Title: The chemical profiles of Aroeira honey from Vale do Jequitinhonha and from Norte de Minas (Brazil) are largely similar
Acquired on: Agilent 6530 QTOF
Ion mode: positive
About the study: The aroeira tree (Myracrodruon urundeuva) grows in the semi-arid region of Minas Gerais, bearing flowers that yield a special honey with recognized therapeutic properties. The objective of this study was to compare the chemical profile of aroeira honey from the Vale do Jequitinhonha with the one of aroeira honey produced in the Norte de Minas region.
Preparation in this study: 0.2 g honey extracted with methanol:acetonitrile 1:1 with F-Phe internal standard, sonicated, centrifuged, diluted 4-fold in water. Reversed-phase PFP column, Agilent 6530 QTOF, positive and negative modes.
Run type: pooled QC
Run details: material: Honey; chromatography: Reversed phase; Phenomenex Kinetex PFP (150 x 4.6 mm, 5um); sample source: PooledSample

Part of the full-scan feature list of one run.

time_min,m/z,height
9.87,439.186,1.2e3
9.88,265.023,1.2e3
9.88,175.088,1.2e3
9.88,128.107,1.1e3
9.89,513.159,3.9e3
9.89,451.215,1.8e3
9.89,217.107,1.5e3
9.89,111.090,1.1e3
9.90,122.969,1.2e3
9.91,149.059,1.6e3
9.91,201.125,1.4e3
9.92,167.107,1.5e3
9.92,204.138,1.2e3
9.92,304.119,1.1e3
9.93,131.085,4.1e3
9.93,145.100,1.9e3
9.93,172.039,1.9e3
9.93,309.120,1.5e3
9.93,153.055,1.4e3
9.93,355.196,1.3e3
9.93,188.070,1.3e3
9.93,251.091,1.3e3
9.93,372.225,1.2e3
9.93,207.033,1.1e3
9.94,307.115,4.1e3
9.94,121.100,2.4e3
9.94,119.086,1.7e3
9.94,210.117,1.7e3
9.94,309.096,1.6e3
9.94,123.081,1.3e3
9.94,122.128,1.2e3
9.94,183.102,1.2e3
9.94,297.096,1.1e3
9.95,149.096,4.8e3
9.95,191.107,3.5e3
9.95,351.141,2.7e3
9.95,105.070,2.0e3
9.95,367.070,1.5e3
9.95,170.118,1.2e3
9.95,465.196,1.1e3
9.95,211.089,1.1e3
9.95,304.176,3.7e3
9.95,308.115,1.8e3
9.95,163.112,1.5e3
9.95,116.070,1.4e3
9.95,518.161,1.2e3
9.96,165.053,1.6e3
9.96,134.893,1.5e3
9.97,142.123,2.2e3
9.97,352.212,1.9e3
9.97,125.096,1.3e3
9.97,262.107,1.1e3
9.98,360.106,4.3e3
9.98,267.115,2.9e3
9.98,315.153,2.1e3
9.98,109.073,1.7e3
9.98,210.113,1.2e3
9.98,124.038,1.2e3
9.98,269.133,1.1e3
9.99,130.065,4.4e3
9.99,391.159,1.7e3
9.99,310.126,1.6e3
10.00,159.068,3.5e3
10.00,109.102,4.4e3
10.00,309.124,4.1e3
10.00,226.142,1.7e3
10.00,158.098,1.4e3
10.00,245.080,1.1e3
10.01,384.156,2.7e3
10.01,330.133,2.2e3
10.01,335.101,1.7e3
10.02,353.156,1.6e3
10.02,141.003,1.3e3
10.02,220.134,1.1e3
10.03,133.927,2.0e3
10.03,238.109,1.4e3
10.03,110.070,1.2e3
10.04,308.145,1.9e3
10.04,399.153,1.5e3
10.04,393.107,1.4e3
10.04,308.110,1.4e3
10.04,331.133,1.3e3
10.05,373.038,1.8e3
10.05,128.951,1.5e3
10.05,161.060,1.3e3
10.05,116.932,1.3e3
10.05,273.093,1.1e3
10.06,186.149,1.5e3
10.06,149.059,1.5e3
10.06,137.964,1.3e3
10.06,273.098,1.2e3
10.06,207.036,1.2e3
10.06,147.045,1.5e3
10.06,371.122,1.3e3
10.06,259.151,1.3e3
10.07,179.070,4.3e3
10.07,131.069,1.2e3
10.08,209.115,3.3e3
10.08,351.169,2.5e3
10.08,127.039,2.3e3
10.08,363.199,2.3e3
10.08,155.034,2.0e3
10.08,211.093,1.2e3
10.09,367.128,3.7e3
10.09,349.104,2.5e3
10.09,255.110,2.4e3
10.09,123.116,2.0e3
10.09,109.064,1.5e3
10.09,943.992,1.2e3
10.09,533.220,1.1e3
10.10,297.240,1.7e3
10.10,353.111,1.4e3
10.10,357.152,1.4e3
10.10,413.071,1.2e3
10.10,104.051,1.1e3
10.11,362.196,3.3e3
10.11,423.087,2.9e3
10.11,136.076,2.7e3
10.11,132.044,2.5e3
10.11,231.080,1.7e3
10.11,176.072,1.5e3
10.11,377.087,1.2e3
10.11,189.046,1.1e3
10.11,157.076,1.1e3
10.11,150.092,3.8e3
10.11,311.113,3.6e3
10.11,206.082,3.6e3
10.11,148.075,2.7e3
10.11,133.065,2.3e3
10.11,151.112,2.0e3
10.11,308.114,1.3e3
10.11,149.080,1.2e3
10.11,151.075,1.2e3
10.12,367.077,3.5e3
10.12,146.060,3.2e3
10.12,254.117,1.9e3
10.12,225.148,1.8e3
10.12,261.126,1.6e3
10.12,118.066,1.3e3
10.12,215.126,1.1e3
10.13,425.160,4.5e3
10.13,300.123,3.3e3
10.13,314.130,2.6e3
10.13,418.246,1.9e3
10.13,363.113,1.3e3
10.14,139.111,2.8e3
10.14,459.280,1.6e3
10.14,105.034,1.2e3
10.14,427.150,1.2e3
10.14,125.059,1.1e3
10.14,109.028,1.0e3
10.15,333.186,2.3e3
10.15,476.306,1.9e3
10.15,103.054,1.8e3
10.15,149.056,1.5e3
10.15,377.176,1.3e3
10.15,170.995,1.2e3
10.15,135.080,1.1e3
10.16,343.134,1.4e3
10.16,267.114,1.2e3
10.16,273.183,1.2e3
10.16,232.028,1.1e3
10.16,455.181,4.1e3
10.16,265.024,1.2e3
10.17,227.110,3.2e3
10.17,261.130,2.5e3
10.17,317.157,1.4e3
10.17,331.134,1.3e3
10.17,360.213,1.3e3
10.18,180.102,4.2e3
10.18,162.091,3.4e3
10.18,200.106,2.1e3
10.18,137.060,1.9e3
10.18,150.120,1.5e3
10.18,414.167,1.4e3
10.18,307.113,1.3e3
10.18,112.076,1.1e3
10.19,211.028,2.2e3
10.19,393.298,2.0e3
10.19,372.171,2.0e3
10.19,309.121,1.9e3
10.19,134.059,1.9e3
10.19,159.010,1.4e3
10.19,517.225,1.4e3
10.19,234.079,1.3e3
10.20,147.080,3.2e3
10.20,353.151,1.9e3
10.20,217.104,1.9e3
10.20,388.131,1.3e3
10.20,306.205,1.2e3
10.20,295.047,1.2e3
10.20,167.034,1.2e3
10.20,211.087,1.1e3
10.21,233.078,3.8e3
10.21,129.069,2.0e3
10.21,255.061,1.8e3
10.21,308.112,1.7e3
10.21,131.084,1.4e3
10.21,213.074,1.3e3
10.21,205.017,1.3e3
